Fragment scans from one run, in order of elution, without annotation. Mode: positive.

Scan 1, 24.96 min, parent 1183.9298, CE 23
123.954 81
494.434 76
636.439 100
1096.170 82
1124.699 94

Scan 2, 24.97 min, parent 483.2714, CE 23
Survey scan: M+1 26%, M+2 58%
103.057 90
107.000 81
133.140 70
143.988 82
182.231 84
347.027 78
408.058 93
448.090 100
472.480 76

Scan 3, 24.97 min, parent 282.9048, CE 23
52.873 71
61.797 80
72.488 79
82.855 72
84.585 70
86.571 72
113.632 88
114.885 72
149.381 100
173.248 70

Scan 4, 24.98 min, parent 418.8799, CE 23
70.994 17
110.988 18
112.075 23
134.924 20
202.078 100
216.835 16
295.169 18
299.909 21

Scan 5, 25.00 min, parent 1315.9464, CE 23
202.078 100
202.909 20
228.961 90
276.164 22
350.305 22
440.983 20
474.344 21
528.965 23
621.206 25
625.742 23
755.924 20
862.807 25
1038.871 26

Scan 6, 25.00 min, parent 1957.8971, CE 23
184.739 17
202.078 100
228.970 26
1136.123 18
1260.154 20
1552.717 19

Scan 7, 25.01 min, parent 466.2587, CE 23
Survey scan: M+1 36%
88.978 20
202.078 100
205.239 17
333.388 19

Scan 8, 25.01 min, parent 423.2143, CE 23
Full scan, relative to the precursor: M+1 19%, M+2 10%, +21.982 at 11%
88.978 6
97.374 6
115.365 6
146.700 6
161.403 6
202.078 39
376.542 6
423.214 100

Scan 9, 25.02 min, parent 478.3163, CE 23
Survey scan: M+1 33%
84.953 86
87.056 100
106.920 83
121.054 97
187.864 94

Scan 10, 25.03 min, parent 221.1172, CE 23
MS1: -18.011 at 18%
51.058 4
63.985 5
90.977 17
110.125 5
139.892 4
197.825 5
221.117 100

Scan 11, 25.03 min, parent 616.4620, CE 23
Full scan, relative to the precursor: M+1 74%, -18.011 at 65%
117.983 91
329.157 95
340.080 99
343.246 90
351.196 94
361.061 95
380.660 100
426.160 100

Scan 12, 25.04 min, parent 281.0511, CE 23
88.978 46
132.897 46
228.974 43
281.051 100

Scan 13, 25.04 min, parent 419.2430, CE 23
65.044 92
84.870 93
88.978 94
303.726 94
309.678 100
311.877 85

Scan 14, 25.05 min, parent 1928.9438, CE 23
172.384 29
191.860 30
203.797 33
228.956 48
228.972 100
232.543 28
241.966 29
280.727 29
314.092 27
395.627 31
549.569 33

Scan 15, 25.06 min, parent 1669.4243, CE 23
154.077 87
173.311 100
365.555 87
457.248 82
531.077 80
585.030 92
916.121 93

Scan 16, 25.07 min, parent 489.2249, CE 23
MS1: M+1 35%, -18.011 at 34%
52.003 5
88.041 5
108.090 5
113.059 5
147.966 5
155.124 6
156.814 5
353.808 7
361.185 5
385.105 5
481.962 6
489.225 100

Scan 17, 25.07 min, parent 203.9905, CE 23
68.898 14
96.050 12
123.138 16
176.851 13
203.991 100

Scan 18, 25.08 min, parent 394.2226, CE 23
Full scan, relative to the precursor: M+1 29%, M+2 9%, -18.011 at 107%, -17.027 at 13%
120.044 44
193.778 50
202.089 100
228.966 94
351.818 46
386.300 51
388.422 45
392.424 52

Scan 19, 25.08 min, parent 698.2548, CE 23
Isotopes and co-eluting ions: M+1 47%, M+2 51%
78.021 65
91.067 91
145.052 75
191.771 63
295.103 100
349.926 83
476.422 73
692.458 69

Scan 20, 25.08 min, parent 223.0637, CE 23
81.867 15
207.032 16
223.063 100

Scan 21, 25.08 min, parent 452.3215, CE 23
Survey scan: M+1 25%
88.097 76
119.916 86
194.059 78
202.923 95
212.130 89
250.974 100

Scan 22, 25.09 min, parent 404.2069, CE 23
88.950 42
88.978 42
228.971 100
259.928 44
294.973 49
347.818 50

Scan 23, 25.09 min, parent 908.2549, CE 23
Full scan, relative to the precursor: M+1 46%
177.016 80
202.140 76
234.954 85
383.184 100
429.092 82
495.909 77
676.348 80
736.233 91
752.435 98
856.520 98

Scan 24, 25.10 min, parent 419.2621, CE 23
59.008 82
69.054 65
73.941 68
89.066 78
165.094 100
255.037 69
338.074 74
413.845 67

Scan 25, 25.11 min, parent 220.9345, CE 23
56.958 17
90.976 100
95.112 18
130.049 19
198.007 19

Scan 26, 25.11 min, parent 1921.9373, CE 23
157.206 20
176.304 22
189.839 27
202.089 39
228.962 100
234.754 21
244.239 23
511.323 24
685.349 24
1174.223 26
1311.630 25
1808.982 23

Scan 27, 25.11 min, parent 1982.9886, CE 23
191.340 92
222.794 100
229.213 83
498.204 88
791.361 84

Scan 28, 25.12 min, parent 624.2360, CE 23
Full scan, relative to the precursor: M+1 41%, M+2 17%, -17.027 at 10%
67.945 69
82.106 77
103.087 76
177.191 90
228.966 100
283.065 79
561.333 84
575.498 81

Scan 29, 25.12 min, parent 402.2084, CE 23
74.778 81
78.631 89
81.429 94
108.645 92
148.058 86
210.946 100
241.321 82
260.517 90
290.950 88

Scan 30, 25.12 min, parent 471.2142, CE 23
51.949 14
160.179 12
221.860 15
229.089 13
471.214 100

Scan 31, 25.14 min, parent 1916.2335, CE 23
152.080 23
228.965 100
241.128 25
293.486 26
378.827 29
621.933 29
770.799 27
987.870 33

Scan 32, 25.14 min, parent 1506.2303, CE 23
179.838 45
187.153 44
187.230 55
202.089 100
293.637 54
365.040 50
775.279 50
827.628 47
1350.359 64
1469.534 58

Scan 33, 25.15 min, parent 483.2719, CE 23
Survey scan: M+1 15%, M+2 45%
56.761 93
57.625 92
69.731 81
74.585 93
195.879 100
217.348 97
300.431 93
376.809 89
404.456 84

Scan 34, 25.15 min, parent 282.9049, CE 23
52.204 89
59.154 84
63.500 97
63.608 83
64.832 83
75.366 76
86.562 83
92.883 88
154.415 98
181.696 86
187.792 100
211.626 86
213.515 89

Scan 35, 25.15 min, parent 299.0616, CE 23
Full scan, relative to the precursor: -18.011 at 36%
82.911 71
198.997 74
225.127 100
266.178 70

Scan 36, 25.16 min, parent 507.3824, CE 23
112.845 54
202.089 100
353.652 50
389.217 53
445.092 49

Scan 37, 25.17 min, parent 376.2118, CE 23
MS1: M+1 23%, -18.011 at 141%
74.940 81
77.924 90
88.873 80
161.907 100
216.821 76
255.098 92
269.857 88
288.211 90

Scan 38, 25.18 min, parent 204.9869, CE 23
48.031 10
79.058 12
88.978 19
204.987 100

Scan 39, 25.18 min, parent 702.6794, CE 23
104.026 56
125.286 58
162.964 55
202.089 100
242.508 60
247.492 60

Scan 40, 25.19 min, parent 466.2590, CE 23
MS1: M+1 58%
95.858 100
99.953 99
208.010 87

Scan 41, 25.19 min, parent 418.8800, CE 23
57.918 84
164.166 75
220.932 70
222.233 63
228.970 100
247.967 94
345.017 68

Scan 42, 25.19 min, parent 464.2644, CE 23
55.041 64
69.942 76
77.955 73
88.978 100
96.021 74
235.074 67
327.276 89
402.296 88

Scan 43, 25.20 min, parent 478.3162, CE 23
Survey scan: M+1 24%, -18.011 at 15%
57.008 65
59.958 53
79.100 62
113.924 56
202.089 100
261.931 58
270.124 48
375.448 58
436.744 48
455.983 49

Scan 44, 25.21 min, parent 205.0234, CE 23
88.978 16
119.034 7
202.089 18
205.023 100

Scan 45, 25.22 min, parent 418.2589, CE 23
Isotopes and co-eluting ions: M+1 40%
118.835 82
144.092 100
269.756 89
416.139 85

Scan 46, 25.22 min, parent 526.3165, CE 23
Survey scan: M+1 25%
76.072 97
136.836 100
138.095 83
167.132 97
176.089 97
233.087 96

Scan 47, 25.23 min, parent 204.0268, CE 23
48.954 18
82.895 15
83.029 14
161.974 16
175.058 13
202.089 30
204.027 100

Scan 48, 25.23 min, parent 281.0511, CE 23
115.115 14
121.028 16
186.116 16
202.078 100
240.962 19
246.913 17
281.051 62

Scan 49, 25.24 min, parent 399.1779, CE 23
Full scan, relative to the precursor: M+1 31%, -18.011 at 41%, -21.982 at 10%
119.007 2
144.075 2
199.885 2
202.078 13
296.188 2
306.848 2
399.178 100

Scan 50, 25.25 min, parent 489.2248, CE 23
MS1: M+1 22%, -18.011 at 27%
92.896 5
134.060 4
202.078 24
228.969 8
299.746 4
350.791 4
377.732 6
451.232 4
489.225 100

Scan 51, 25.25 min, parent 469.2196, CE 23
64.916 18
105.935 16
172.065 19
202.078 100
469.222 49

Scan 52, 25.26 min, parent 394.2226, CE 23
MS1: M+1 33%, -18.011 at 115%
63.133 15
87.503 16
88.978 22
116.183 17
121.468 18
134.574 17
202.078 100

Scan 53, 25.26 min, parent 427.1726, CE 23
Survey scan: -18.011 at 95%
123.991 17
168.924 14
202.078 100
409.994 16
427.173 82

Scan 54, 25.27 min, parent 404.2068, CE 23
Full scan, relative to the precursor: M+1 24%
104.987 19
129.964 28
165.903 24
171.059 20
202.078 100
203.082 21
228.265 22

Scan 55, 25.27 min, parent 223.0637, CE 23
57.889 14
69.052 14
88.978 14
139.919 15
142.851 14
202.078 100
223.064 71

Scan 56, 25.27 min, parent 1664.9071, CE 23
178.196 22
184.959 19
202.078 100
227.404 18
228.970 29
445.020 21
489.700 20
1266.062 24

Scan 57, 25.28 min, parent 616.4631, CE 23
202.078 100
205.773 20
217.747 17
503.674 20

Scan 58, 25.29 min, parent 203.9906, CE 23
59.962 14
96.918 14
160.934 15
203.991 100

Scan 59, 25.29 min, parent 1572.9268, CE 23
202.089 100
266.744 63
680.706 75
808.044 71

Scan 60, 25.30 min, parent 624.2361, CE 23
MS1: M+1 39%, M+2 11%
77.672 78
82.361 79
83.273 85
86.824 72
114.701 93
143.745 94
163.384 81
202.700 88
228.972 100
267.202 85
301.945 94
370.625 86

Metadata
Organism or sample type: Homo sapiens
Mass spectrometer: Thermo Orbitrap Exploris 240
This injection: time: 72 hours post infection; strain: HFF-hTERT fibroblasts; material: cultured fibroblast cells; treatment: mock infection; chromatography: Reversed phase; Phenomenex Kinetex C18 (100 x 2.1mm,2.6um); sample source: Primary human fibroblast cells (HFF)
Dataset: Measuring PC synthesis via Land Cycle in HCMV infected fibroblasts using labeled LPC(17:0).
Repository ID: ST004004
